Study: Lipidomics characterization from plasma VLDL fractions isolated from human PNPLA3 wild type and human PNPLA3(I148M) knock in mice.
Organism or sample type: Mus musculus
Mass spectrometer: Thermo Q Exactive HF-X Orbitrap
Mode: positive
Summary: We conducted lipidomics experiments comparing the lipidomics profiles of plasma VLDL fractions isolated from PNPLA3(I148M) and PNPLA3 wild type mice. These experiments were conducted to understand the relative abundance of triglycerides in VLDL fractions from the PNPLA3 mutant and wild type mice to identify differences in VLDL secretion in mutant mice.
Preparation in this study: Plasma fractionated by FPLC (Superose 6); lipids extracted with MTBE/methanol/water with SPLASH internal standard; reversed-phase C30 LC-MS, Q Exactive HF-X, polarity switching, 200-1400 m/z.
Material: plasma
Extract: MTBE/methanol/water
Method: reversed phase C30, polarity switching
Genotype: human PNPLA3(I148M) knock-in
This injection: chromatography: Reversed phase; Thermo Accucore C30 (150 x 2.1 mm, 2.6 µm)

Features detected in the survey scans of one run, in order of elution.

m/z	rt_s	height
212.1758	898	1.0e5
293.1968	898	9.6e4
254.1692	898	9.5e4
532.5303	898	1.4e5
378.3211	898	1.2e5
476.3070	898	1.1e5
381.3403	898	9.5e4
294.2278	899	1.2e5
251.1254	900	1.2e5
730.6831	900	1.1e5
224.9246	900	1.0e5
785.2337	901	2.9e5
216.1457	901	1.5e5
564.5366	901	1.4e5
240.1706	901	1.2e5
208.1334	901	1.2e5
258.1562	902	1.2e5
228.1169	903	1.2e5
256.1907	903	1.1e5
249.1463	904	1.2e5
475.4628	904	1.1e5
534.5443	904	1.1e5
453.3982	905	1.6e5
665.5997	905	1.1e5
245.1721	905	1.8e5
220.9346	905	1.4e5
228.1457	905	1.4e5
637.6250	905	1.2e5
264.1812	905	1.1e5
786.6861	905	1.1e5
605.5989	906	1.7e5
595.5237	906	1.2e5
240.1531	906	1.2e5
204.1240	906	1.1e5
238.1661	906	9.7e4
266.1477	907	1.2e5
373.1834	907	1.1e5
295.2243	908	1.2e5
381.1497	908	1.0e5
235.1916	908	9.8e4
240.1900	910	1.3e5
577.5132	911	1.3e5
335.2191	911	1.2e5
223.0700	911	1.1e5
267.1930	912	1.2e5
341.2300	912	9.8e4
246.2428	913	1.3e5
645.4983	913	1.2e5
207.1493	913	9.8e4
353.2297	913	1.2e5
487.3607	914	1.0e5
211.1441	915	1.1e5
668.6181	915	1.0e5
354.2850	916	1.1e5
235.1183	916	1.1e5
225.1458	916	1.0e5
335.2191	916	1.0e5
339.3736	916	9.4e4
409.3720	917	9.8e4
230.1753	917	9.7e4
329.0292	918	1.2e5
432.2385	918	1.1e5
295.2493	919	1.3e5
679.6356	919	1.3e5
229.1047	919	1.1e5
307.0314	919	1.1e5
219.0860	919	1.0e5
282.1919	919	1.0e5
714.6594	919	9.9e4
241.0696	920	1.3e5
249.1560	920	1.1e5
240.1809	920	1.0e5
224.9259	920	9.4e4
372.2803	921	1.3e5
313.9962	921	1.1e5
218.1081	921	9.8e4
665.6006	922	1.2e5
282.1175	922	1.0e5
337.1984	922	1.0e5
291.2538	923	1.2e5
373.1832	923	1.0e5
283.0703	924	1.2e5
285.2982	924	1.1e5
311.1447	924	1.1e5
221.1013	924	9.6e4
271.1765	926	1.1e5
329.0292	926	1.0e5
392.2880	927	1.3e5
294.2277	927	1.2e5
356.9093	927	1.2e5
215.1755	927	1.1e5
327.2018	927	9.6e4
279.1576	928	1.1e5
251.2231	928	1.1e5
378.3213	929	1.2e5
281.2335	930	1.0e5
409.1984	930	1.0e5
353.2296	931	9.6e4
222.1713	932	9.7e4
293.1968	932	9.5e4
